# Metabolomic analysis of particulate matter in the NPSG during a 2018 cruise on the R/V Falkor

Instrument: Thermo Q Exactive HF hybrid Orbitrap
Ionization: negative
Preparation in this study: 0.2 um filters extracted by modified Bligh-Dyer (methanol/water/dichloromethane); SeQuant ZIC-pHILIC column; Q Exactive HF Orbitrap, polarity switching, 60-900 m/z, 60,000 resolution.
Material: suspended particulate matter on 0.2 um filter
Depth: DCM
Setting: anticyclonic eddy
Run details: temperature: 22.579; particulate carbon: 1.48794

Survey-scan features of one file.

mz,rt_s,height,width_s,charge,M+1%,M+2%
60.957,617,2.6e5,32,-,-,-
61.036,617,1.6e5,21,-,-,-
271.119,617,8.0e4,8,-,-,-
144.974,617,7.0e4,11,-,-,-
60.870,618,4.9e5,8,-,-,-
256.236,618,1.0e5,9,-,-,-
221.066,619,1.6e5,67,-,-,-
249.098,619,9.9e4,11,-,-,-
249.970,620,1.5e5,162,-,-,-
291.145,620,1.1e5,31,-,-,-
171.138,620,8.6e4,6,-,-,-
61.027,620,2.2e5,12,-,-,-
111.055,620,1.9e5,6,-,-,-
61.009,620,1.8e5,39,-,-,-
217.072,620,1.6e5,45,-,-,-
110.035,620,1.4e5,7,-,-,-
217.108,620,1.3e5,8,-,-,-
124.051,620,1.3e5,14,-,-,-
237.124,620,1.1e5,57,-,-,-
113.060,621,1.2e5,46,-,-,-
213.073,621,9.2e4,11,-,-,-
227.323,622,1.8e5,26,-,-,-
152.034,622,6.1e4,5,-,-,-
95.979,624,3.1e5,72,-,-,-
174.889,624,1.0e5,19,-,-,-
256.947,624,9.3e4,6,-,-,-
60.967,625,4.4e5,6,-,-,-
121.051,625,3.4e5,8,-,-,-
118.040,625,3.1e5,10,-,-,-
157.050,625,2.3e5,16,-,-,-
133.051,625,2.1e5,29,-,-,-
74.024,625,1.8e5,25,-,-,-
93.008,625,1.5e5,8,-,-,-
182.964,625,1.0e5,14,-,-,-
317.161,625,8.7e4,6,-,-,-
130.040,626,2.5e5,9,-,-,-
111.044,626,7.9e4,10,-,-,-
61.009,627,1.5e5,26,-,-,-
261.098,628,9.2e4,8,-,-,-
235.119,628,7.5e4,12,-,-,-
175.061,629,3.1e5,75,-,-,-
168.004,629,1.0e5,26,-,-,-
155.070,629,8.8e4,25,-,-,-
60.870,630,4.6e5,5,-,-,-
101.034,630,1.0e5,29,-,-,-
141.965,630,8.6e4,8,-,-,-
247.082,630,8.3e4,6,-,-,-
154.946,631,1.6e5,32,-,-,-
140.965,632,4.3e5,122,-,-,-
61.027,632,2.5e5,19,-,-,-
97.065,632,1.7e5,62,-,-,-
166.054,633,2.2e5,70,-,-,-
96.911,633,1.1e5,6,-,-,-
137.035,634,9.9e4,7,-,-,-
157.086,634,8.9e4,8,-,-,-
147.067,635,1.2e5,8,-,-,-
241.108,636,8.2e4,9,-,-,-
307.140,636,7.4e4,6,-,-,-
82.029,638,2.8e5,9,-,-,-
124.051,638,1.5e5,15,-,-,-
83.049,638,1.1e5,19,-,-,-
171.138,638,1.1e5,8,-,-,-
111.055,638,1.1e5,8,-,-,-
333.156,638,1.1e5,27,-,-,-
203.056,638,1.1e5,20,-,-,-
105.959,641,2.0e5,69,-,-,-
60.957,641,1.9e5,8,-,-,-
60.974,641,1.3e5,29,-,-,-
189.040,642,2.5e5,86,-,-,-
115.039,642,2.4e5,116,-,-,-
213.149,642,1.8e5,37,-,-,-
103.039,642,1.4e5,54,-,-,-
201.113,642,8.7e4,23,-,-,-
291.145,643,9.1e4,16,-,-,-
206.075,643,8.4e4,13,-,-,-
61.017,644,4.7e5,18,-,-,-
96.976,644,2.1e5,80,-,-,-
92.024,645,3.4e5,17,-,-,-
68.013,645,3.3e5,16,-,-,-
82.029,645,3.0e5,7,-,-,-
65.013,645,2.9e5,6,-,-,-
148.051,645,2.6e5,17,-,-,-
105.045,645,2.6e5,14,-,-,-
95.024,645,1.7e5,9,-,-,-
144.056,645,1.3e5,8,-,-,-
84.008,645,1.1e5,15,-,-,-
273.098,646,9.4e4,12,-,-,-
172.957,647,3.2e5,79,-,-,-
128.034,648,3.4e5,14,-,-,-
162.066,648,9.4e4,18,-,-,-
142.962,648,7.5e4,6,-,-,-
61.027,649,2.4e5,16,-,-,-
61.009,649,1.5e5,28,-,-,-
171.102,649,9.2e4,13,-,-,-
102.055,650,2.3e5,16,-,-,-
186.025,650,1.5e5,14,-,-,-
171.138,650,1.0e5,14,-,-,-
217.072,650,8.3e4,8,-,-,-
173.045,651,5.9e5,106,-,-,-
115.003,651,1.4e5,32,-,-,-
89.023,651,1.1e5,55,-,-,-
217.108,651,1.0e5,33,-,-,-
61.016,652,5.0e5,5,-,-,-
155.070,652,1.1e5,14,-,-,-
317.055,653,2.8e5,10,-,-,-
243.124,653,1.3e5,29,-,-,-
182.964,655,9.4e4,6,-,-,-
168.027,655,1.7e5,11,-,-,-
271.119,655,1.3e5,16,-,-,-
60.869,656,5.7e5,15,-,-,-
389.126,657,1.5e5,13,-,-,-
352.146,658,2.7e5,14,-,-,-
375.119,658,1.6e5,7,-,-,-
61.026,659,2.0e5,18,-,-,-
125.899,659,1.9e5,29,-,-,-
103.998,659,1.4e5,9,-,-,-
111.044,660,9.6e4,9,-,-,-
277.130,661,2.8e5,97,-,-,-
191.056,662,3.8e5,109,-,-,-
60.957,662,2.0e5,11,-,-,-
60.974,662,1.8e5,48,-,-,-
61.005,662,1.1e5,7,-,-,-
132.029,663,2.1e5,16,-,-,-
182.964,663,1.7e5,39,-,-,-
94.956,663,9.1e4,19,-,-,-
68.013,664,4.0e5,6,-,-,-
163.062,664,2.9e5,7,-,-,-
150.066,664,2.6e5,6,-,-,-
107.024,664,2.3e5,5,-,-,-
138.066,664,1.9e5,6,-,-,-
95.024,664,1.9e5,8,-,-,-
227.323,664,1.6e5,11,-,-,-
136.051,666,2.9e5,6,-,-,-
92.024,666,2.5e5,6,-,-,-
118.040,666,2.3e5,6,-,-,-
124.051,666,1.7e5,6,-,-,-
114.019,666,1.1e5,44,-,-,-
155.999,667,8.2e4,8,-,-,-
89.023,667,1.4e5,37,-,-,-
304.921,667,8.7e4,7,-,-,-
190.974,669,2.0e5,119,-,-,-
235.119,669,1.2e5,14,-,-,-
101.023,670,1.8e5,113,-,-,-
101.034,670,1.6e5,12,-,-,-
153.018,670,1.2e5,20,-,-,-
157.015,670,1.1e5,24,-,-,-
135.944,670,7.9e4,6,-,-,-
131.034,671,5.2e5,25,-,-,-
213.073,671,1.2e5,11,-,-,-
148.032,671,8.2e4,10,-,-,-
61.027,672,2.4e5,54,-,-,-
221.066,673,9.4e4,19,-,-,-
134.960,674,2.0e5,18,-,-,-
107.043,674,1.1e5,6,-,-,-
317.161,674,9.2e4,6,-,-,-
61.027,675,1.5e5,7,-,-,-
113.060,675,9.5e4,33,-,-,-
61.017,676,3.5e5,6,-,-,-
196.025,677,2.2e5,15,-,-,-
217.108,677,1.0e5,19,-,-,-
136.076,677,8.5e4,9,-,-,-
122.035,678,1.6e5,12,-,-,-
171.102,678,1.1e5,14,-,-,-
304.921,678,7.7e4,6,-,-,-
173.008,679,2.0e5,38,-,-,-
60.974,679,1.5e5,10,-,-,-
233.103,679,1.0e5,12,-,-,-
125.035,679,7.1e4,8,-,-,-
177.040,680,2.8e5,53,-,-,-
61.004,680,1.7e5,9,-,-,-
231.087,680,1.1e5,9,-,-,-
157.015,681,1.1e5,10,-,-,-
273.135,682,1.4e5,129,-,-,-
206.952,682,1.1e5,7,-,-,-
173.977,683,8.8e4,6,-,-,-
60.974,685,1.5e5,12,-,-,-
213.073,685,1.0e5,7,-,-,-
87.019,685,7.6e4,9,-,-,-
61.009,686,1.7e5,40,-,-,-
93.008,686,1.1e5,7,-,-,-
171.138,687,1.1e5,24,-,-,-
77.053,688,2.7e5,6,-,-,-
61.036,688,1.9e5,82,-,-,-
243.124,688,1.7e5,13,-,-,-
61.017,689,3.5e5,6,-,-,-
111.044,689,7.8e4,10,-,-,-
133.984,690,2.4e5,91,-,-,-
64.000,690,1.2e5,14,-,-,-
304.921,691,1.2e5,18,-,-,-
227.326,692,1.9e5,57,-,-,-
231.087,692,1.4e5,46,-,-,-
84.008,693,1.3e5,94,-,-,-
333.156,693,1.2e5,7,-,-,-
171.067,694,3.0e5,10,-,-,-
122.035,694,1.9e5,6,-,-,-
154.947,695,9.5e4,16,-,-,-
144.056,696,1.2e5,8,-,-,-
248.923,696,1.2e5,6,-,-,-
96.911,696,1.1e5,7,-,-,-
122.967,696,9.5e4,8,-,-,-
155.999,696,7.5e4,7,-,-,-
73.028,697,3.6e5,132,-,-,-
156.942,697,1.6e5,115,-,-,-
149.994,697,1.3e5,24,-,-,-
75.993,698,5.3e5,197,-,-,-
122.035,698,3.2e5,17,-,-,-
130.040,698,3.0e5,11,-,-,-
227.325,698,2.2e5,18,-,-,-
171.015,698,2.0e5,14,-,-,-
162.066,698,2.0e5,18,-,-,-
186.078,698,1.8e5,21,-,-,-
141.965,698,6.9e4,5,-,-,-
124.051,699,2.0e5,26,-,-,-
149.046,699,1.1e5,6,-,-,-
291.145,699,8.4e4,8,-,-,-
138.066,700,1.3e5,18,-,-,-
237.124,700,9.7e4,31,-,-,-
138.019,700,5.7e4,5,-,-,-
60.957,701,3.2e5,75,-,-,-
60.967,701,3.2e5,6,-,-,-
198.956,701,1.8e5,53,-,-,-
128.034,701,1.0e5,8,-,-,-
214.070,702,5.9e5,219,-,-,-
94.913,702,1.1e5,11,-,-,-
134.981,703,2.6e5,94,-,-,-
60.974,703,1.5e5,20,-,-,-
97.065,703,1.2e5,37,-,-,-
148.032,703,9.6e4,23,-,-,-
134.960,703,1.1e5,13,-,-,-
68.013,704,5.8e5,5,-,-,-
65.013,704,5.2e5,7,-,-,-
92.024,704,4.9e5,6,-,-,-
136.051,704,4.8e5,9,-,-,-
148.051,704,4.8e5,16,-,-,-
82.029,704,4.8e5,12,-,-,-
134.035,704,4.5e5,8,-,-,-
123.055,704,3.8e5,7,-,-,-
131.035,704,3.7e5,10,-,-,-
163.062,704,3.6e5,18,-,-,-
81.045,704,3.6e5,15,-,-,-
105.045,704,3.4e5,23,-,-,-
95.024,704,2.9e5,14,-,-,-
157.051,704,2.9e5,19,-,-,-
107.024,704,2.9e5,14,-,-,-
150.066,704,2.8e5,29,-,-,-
118.040,704,2.6e5,19,-,-,-
133.051,704,2.5e5,17,-,-,-
107.043,704,2.3e5,17,-,-,-
110.035,704,2.1e5,12,-,-,-
114.019,704,1.5e5,19,-,-,-
147.067,704,1.5e5,20,-,-,-
99.019,704,1.4e5,10,-,-,-
97.040,704,1.3e5,6,-,-,-
182.964,704,1.1e5,5,-,-,-
245.103,704,7.1e4,6,-,-,-
157.123,705,2.5e5,146,-,-,-
121.051,707,3.5e5,21,-,-,-
120.056,707,3.3e5,19,-,-,-
75.008,707,1.7e5,61,-,-,-
74.024,707,1.1e5,11,-,-,-
60.981,708,3.2e5,8,-,-,-
191.975,708,9.8e4,6,-,-,-
91.021,709,2.2e5,24,-,-,-
103.039,709,1.1e5,9,-,-,-
157.015,711,1.4e5,10,-,-,-
122.966,711,1.1e5,22,-,-,-
111.044,711,7.7e4,6,-,-,-
61.005,713,1.3e5,6,-,-,-
171.138,713,8.9e4,11,-,-,-
140.965,714,4.4e5,68,-,-,-
64.000,714,1.2e5,7,-,-,-
133.013,715,1.1e5,7,-,-,-
233.103,715,9.8e4,16,-,-,-
61.009,715,1.8e5,43,-,-,-
322.919,716,1.4e5,17,-,-,-
245.103,716,1.2e5,27,-,-,-
61.027,717,2.4e5,39,-,-,-
116.933,717,1.7e5,84,-,-,-
304.921,717,8.9e4,14,-,-,-
123.901,719,3.6e5,109,-,-,-
136.076,719,1.0e5,42,-,-,-
206.952,719,9.8e4,14,-,-,-
214.934,720,7.8e4,7,-,-,-
60.957,722,2.0e5,7,-,-,-
337.906,723,4.6e5,121,-,-,-
165.019,723,2.5e5,17,-,-,-
61.998,723,1.7e5,6,-,-,-
189.077,723,1.7e5,6,-,-,-
256.947,723,1.6e5,68,-,-,-
187.097,724,1.1e5,10,-,-,-
68.013,725,4.7e5,10,-,-,-
65.013,725,4.1e5,9,-,-,-
134.035,725,3.7e5,6,-,-,-
131.035,725,3.2e5,6,-,-,-
82.040,725,3.0e5,6,-,-,-
86.024,725,3.0e5,10,-,-,-
118.040,725,2.9e5,6,-,-,-
122.035,725,2.9e5,6,-,-,-
95.024,725,2.7e5,10,-,-,-
110.035,725,2.6e5,13,-,-,-
98.024,725,2.5e5,43,-,-,-
186.078,725,2.4e5,6,-,-,-
124.051,725,2.2e5,12,-,-,-
107.024,725,2.1e5,16,-,-,-
147.067,725,1.8e5,9,-,-,-
114.019,725,1.6e5,11,-,-,-
138.066,725,1.5e5,14,-,-,-
173.082,725,1.3e5,9,-,-,-
74.024,725,1.3e5,8,-,-,-
191.093,725,1.0e5,5,-,-,-
60.974,726,1.7e5,12,-,-,-
125.035,727,1.3e5,8,-,-,-
172.976,728,2.6e5,104,-,-,-
238.949,728,2.4e5,33,-,-,-
189.040,728,1.1e5,18,-,-,-
89.023,729,1.1e5,31,-,-,-
187.061,731,9.5e4,20,-,-,-
61.017,732,6.0e5,12,-,-,-
128.034,732,1.3e5,7,-,-,-
304.921,732,8.5e4,7,-,-,-
115.003,732,8.5e4,15,-,-,-
157.015,733,1.3e5,25,-,-,-
102.988,733,1.0e5,8,-,-,-
133.013,735,3.5e5,23,-,-,-
61.027,735,2.5e5,9,-,-,-
61.008,735,1.0e5,9,-,-,-
237.124,735,9.1e4,6,-,-,-
60.957,738,2.9e5,11,-,-,-
191.975,738,8.9e4,6,-,-,-
111.019,738,8.3e4,8,-,-,-
87.019,738,8.2e4,9,-,-,-
255.233,739,4.3e5,62,-,-,-
333.156,740,1.3e5,9,-,-,-
60.869,740,5.7e5,7,-,-,-
65.013,740,2.7e5,7,-,-,-
74.024,740,1.2e5,14,-,-,-
291.145,740,1.0e5,17,-,-,-
248.922,740,1.0e5,7,-,-,-
100.039,740,9.4e4,12,-,-,-
206.952,740,8.0e4,6,-,-,-
121.039,740,6.4e4,7,-,-,-
61.017,741,4.4e5,9,-,-,-
246.930,741,1.4e5,96,-,-,-
108.019,741,1.2e5,10,-,-,-
137.035,741,1.1e5,6,-,-,-
233.103,741,7.8e4,9,-,-,-
180.957,742,3.0e5,34,-,-,-
227.323,742,1.6e5,8,-,-,-
94.913,743,1.4e5,11,-,-,-
61.009,744,1.7e5,37,-,-,-
60.974,744,1.6e5,11,-,-,-
95.024,744,1.5e5,13,-,-,-
187.097,744,9.3e4,6,-,-,-
61.004,745,1.7e5,6,-,-,-
171.138,747,1.4e5,5,-,-,-
272.925,747,7.6e4,8,-,-,-
199.097,747,5.8e4,6,-,-,-
60.974,748,1.5e5,18,-,-,-
134.960,748,1.1e5,17,-,-,-
114.018,748,1.0e5,11,-,-,-
155.070,748,8.2e4,24,-,-,-
177.040,748,8.0e4,6,-,-,-
213.073,749,1.2e5,10,-,-,-
121.051,750,2.8e5,20,-,-,-
118.040,750,2.5e5,8,-,-,-
192.972,750,1.0e5,17,-,-,-
107.043,751,1.9e5,35,-,-,-
122.966,751,9.4e4,18,-,-,-
102.988,751,9.3e4,11,-,-,-
61.017,752,4.7e5,8,-,-,-
148.961,752,2.5e5,23,-,-,-
273.135,752,1.5e5,23,-,-,-
128.034,753,8.7e4,12,-,-,-
304.921,753,7.9e4,6,-,-,-
145.051,754,5.0e5,4,-,-,-
163.062,754,3.6e5,11,-,-,-
120.056,754,3.5e5,4,-,-,-
148.051,754,3.4e5,26,-,-,-
131.035,754,3.4e5,7,-,-,-
136.051,754,3.2e5,13,-,-,-
133.051,754,2.6e5,7,-,-,-
186.078,754,1.8e5,34,-,-,-
227.323,754,1.7e5,10,-,-,-
147.067,754,1.5e5,13,-,-,-
74.024,754,1.5e5,9,-,-,-
146.071,754,1.0e5,8,-,-,-
129.091,755,1.3e5,149,-,-,-
89.023,756,1.0e5,15,-,-,-
231.087,757,1.6e5,31,-,-,-
187.061,758,1.2e5,13,-,-,-
187.097,758,8.7e4,10,-,-,-
61.027,760,2.4e5,24,-,-,-
122.966,760,8.9e4,11,-,-,-
136.051,761,2.7e5,6,-,-,-
162.066,761,1.2e5,11,-,-,-
82.029,762,3.5e5,12,-,-,-
171.067,762,2.6e5,13,-,-,-
123.055,762,2.6e5,29,-,-,-
124.051,762,1.6e5,12,-,-,-
99.019,762,9.3e4,7,-,-,-
